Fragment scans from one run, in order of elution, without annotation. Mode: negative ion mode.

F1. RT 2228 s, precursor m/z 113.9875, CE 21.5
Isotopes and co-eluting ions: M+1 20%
Ion m/z   RA
-------------------
57.033    31
59.049    43
68.994    999
69.998    911
113.987   170

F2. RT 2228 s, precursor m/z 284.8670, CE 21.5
Ion m/z   RA
-------------------
112.984   121
158.889   87
252.877   999
284.868   48

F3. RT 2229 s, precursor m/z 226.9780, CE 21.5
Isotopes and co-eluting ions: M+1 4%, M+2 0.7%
Ion m/z   RA
-------------------
68.994    74
112.984   999

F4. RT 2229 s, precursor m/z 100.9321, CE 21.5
Ion m/z   RA
-------------------
87.867    20
100.932   999

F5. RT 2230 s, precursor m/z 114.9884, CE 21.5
Ion m/z   RA
-------------------
59.049    52
68.994    999
75.921    49
86.930    44
97.930    159
99.924    593
114.988   103

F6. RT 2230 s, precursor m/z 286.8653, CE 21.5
Ion m/z   RA
-------------------
70.046    113
70.050    238
112.984   97
160.888   111
254.875   999
255.874   32

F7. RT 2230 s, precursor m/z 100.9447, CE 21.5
Ion m/z   RA
-------------------
69.972    20
82.943    21
100.945   999

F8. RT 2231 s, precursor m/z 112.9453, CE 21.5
Ion m/z   RA
-------------------
68.994    999

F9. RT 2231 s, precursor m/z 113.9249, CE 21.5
Ion m/z   RA
-------------------
57.033    48
59.049    53
68.994    999
69.998    799
97.930    38
113.925   250

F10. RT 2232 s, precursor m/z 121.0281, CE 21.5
Ion m/z   RA
-------------------
55.517    36
62.533    39
71.171    57
71.174    65
71.177    131
71.189    38
85.508    37
109.622   36
121.028   999

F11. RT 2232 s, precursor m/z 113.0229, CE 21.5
Ion m/z   RA
-------------------
68.994    999
69.080    36

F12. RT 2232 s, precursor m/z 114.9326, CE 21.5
Ion m/z   RA
-------------------
65.029    36
68.994    904
97.930    92
99.924    394
114.933   999

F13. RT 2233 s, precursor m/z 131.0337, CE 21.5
Ion m/z   RA
-------------------
87.044    911
106.883   236
113.925   999
131.034   368

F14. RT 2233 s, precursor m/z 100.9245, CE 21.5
Ion m/z   RA
-------------------
99.924    355
100.924   457
100.932   999
100.945   819

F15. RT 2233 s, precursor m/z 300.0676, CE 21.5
Ion m/z   RA
-------------------
66.990    56
92.019    61
112.984   999
173.896   55
187.941   166
231.931   171
242.207   55
243.930   89
255.929   213
263.889   72

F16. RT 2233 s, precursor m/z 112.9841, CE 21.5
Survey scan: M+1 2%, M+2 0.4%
Ion m/z   RA
-------------------
68.994    999
112.984   107

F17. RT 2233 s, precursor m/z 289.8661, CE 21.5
Ion m/z   RA
-------------------
71.101    122
163.889   84
257.876   999

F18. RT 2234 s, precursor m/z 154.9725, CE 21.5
Ion m/z   RA
-------------------
58.990    121
60.986    250
68.994    148
112.984   999

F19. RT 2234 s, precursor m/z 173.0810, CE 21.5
Ion m/z   RA
-------------------
76.958    53
78.953    62
111.080   576
112.984   126
132.978   57
156.893   123
173.081   999

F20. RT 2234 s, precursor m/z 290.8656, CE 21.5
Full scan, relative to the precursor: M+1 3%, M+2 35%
Ion m/z   RA
-------------------
164.888   96
258.876   999
290.866   35

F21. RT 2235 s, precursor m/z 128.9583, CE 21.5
Ion m/z   RA
-------------------
50.817    227
53.179    259
61.703    258
63.844    214
71.175    999
71.178    502
85.028    401

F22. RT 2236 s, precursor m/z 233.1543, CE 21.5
Ion m/z   RA
-------------------
65.093    21
73.096    16
112.984   53
138.999   154
157.883   87
158.883   25
158.892   69
159.893   141
175.889   18
188.942   33
190.997   20
200.939   345
201.940   354
210.854   18
222.837   19
233.154   999

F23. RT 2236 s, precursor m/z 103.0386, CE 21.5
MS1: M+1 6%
Ion m/z   RA
-------------------
57.033    999
59.049    193
103.038   156

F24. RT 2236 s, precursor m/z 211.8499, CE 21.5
Ion m/z   RA
-------------------
118.923   193
179.858   999
180.858   432
211.849   165

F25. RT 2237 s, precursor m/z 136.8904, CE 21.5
Ion m/z   RA
-------------------
50.906    25
93.033    112
93.044    116
136.890   999

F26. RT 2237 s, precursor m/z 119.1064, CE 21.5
Ion m/z   RA
-------------------
61.987    570
100.924   999
101.922   698

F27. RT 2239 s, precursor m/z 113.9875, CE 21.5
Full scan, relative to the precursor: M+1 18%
Ion m/z   RA
-------------------
59.049    50
68.994    999
69.998    885
97.930    46
113.987   162

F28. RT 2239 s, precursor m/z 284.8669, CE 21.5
Ion m/z   RA
-------------------
112.984   151
158.890   111
252.877   999
284.867   45

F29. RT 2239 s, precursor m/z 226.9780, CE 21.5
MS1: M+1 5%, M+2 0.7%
Ion m/z   RA
-------------------
68.994    74
112.984   999

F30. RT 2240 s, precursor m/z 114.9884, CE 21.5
Ion m/z   RA
-------------------
68.994    999
97.930    159
99.924    594
114.988   112

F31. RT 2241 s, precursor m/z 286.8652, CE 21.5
Ion m/z   RA
-------------------
112.984   101
160.888   127
254.875   999
286.867   35

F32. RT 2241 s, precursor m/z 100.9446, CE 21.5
Ion m/z   RA
-------------------
70.047    103
70.051    114
100.945   999

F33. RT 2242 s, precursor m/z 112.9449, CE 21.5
Ion m/z   RA
-------------------
68.994    999

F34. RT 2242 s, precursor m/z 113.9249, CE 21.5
Ion m/z   RA
-------------------
59.049    70
68.994    999
69.998    934
71.027    42
71.031    64
113.925   238

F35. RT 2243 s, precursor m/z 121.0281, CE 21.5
Ion m/z   RA
-------------------
53.139    33
55.439    31
67.915    32
71.170    42
71.176    122
71.179    57
71.227    40
90.217    34
121.028   999

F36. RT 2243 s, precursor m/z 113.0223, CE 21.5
Ion m/z   RA
-------------------
68.994    999

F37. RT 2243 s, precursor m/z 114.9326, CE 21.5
Ion m/z   RA
-------------------
68.994    832
77.891    32
97.930    98
99.924    366
114.933   999

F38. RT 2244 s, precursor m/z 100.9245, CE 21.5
Ion m/z   RA
-------------------
55.955    31
73.989    33
100.924   999

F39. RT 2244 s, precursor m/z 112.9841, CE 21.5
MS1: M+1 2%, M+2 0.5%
Ion m/z   RA
-------------------
68.994    999
112.984   100

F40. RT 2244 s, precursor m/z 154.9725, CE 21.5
Ion m/z   RA
-------------------
58.990    131
60.986    241
68.994    198
112.984   999

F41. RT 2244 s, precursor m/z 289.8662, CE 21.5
Ion m/z   RA
-------------------
163.889   105
257.876   999
258.875   38
289.865   38

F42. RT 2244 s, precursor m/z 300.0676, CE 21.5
Ion m/z   RA
-------------------
68.994    58
112.984   999
187.941   179
211.941   88
231.932   107
243.929   108
255.929   196
263.889   67

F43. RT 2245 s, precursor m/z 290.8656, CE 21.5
Ion m/z   RA
-------------------
164.888   119
258.876   999
290.866   43

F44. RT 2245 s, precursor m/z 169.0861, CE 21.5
Ion m/z   RA
-------------------
94.905    60
125.060   111
125.096   999
155.998   60
169.086   344

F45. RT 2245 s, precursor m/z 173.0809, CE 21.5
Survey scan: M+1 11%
Ion m/z   RA
-------------------
54.898    62
54.916    74
111.080   512
112.984   150
152.956   77
173.081   999

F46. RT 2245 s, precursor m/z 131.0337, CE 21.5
Ion m/z   RA
-------------------
85.064    213
87.043    733
99.924    542
113.925   999

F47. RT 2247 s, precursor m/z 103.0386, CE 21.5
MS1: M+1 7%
Ion m/z   RA
-------------------
57.033    999
59.049    294
103.039   103

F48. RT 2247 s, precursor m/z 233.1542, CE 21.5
Ion m/z   RA
-------------------
70.979    85
72.979    15
100.924   16
112.984   69
138.999   200
157.884   94
158.883   28
158.892   81
159.893   87
165.018   16
174.887   16
188.942   51
200.939   342
201.940   307
233.154   999

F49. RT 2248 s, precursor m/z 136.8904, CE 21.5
Ion m/z   RA
-------------------
70.962    67
70.966    98
93.033    108
93.044    86
136.890   999

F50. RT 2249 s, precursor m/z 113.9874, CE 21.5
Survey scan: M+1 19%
Ion m/z   RA
-------------------
59.049    68
68.994    999
69.998    937
113.988   168

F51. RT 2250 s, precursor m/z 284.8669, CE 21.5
Ion m/z   RA
-------------------
112.984   148
158.890   86
252.877   999
284.867   45

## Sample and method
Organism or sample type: Solanum lycopersicum
Instrument: Thermo Q Exactive Plus Orbitrap
Run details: method: C30 reversed phase, negative mode; strain: Moneymaker; extract: isopropanol/chloroform/methanol lipid extraction; treatment: control (no waterlogging); material: roots; chromatography: Reversed phase; Thermo Accucore C30 (150 x 2.1mm,2.6um)
Study: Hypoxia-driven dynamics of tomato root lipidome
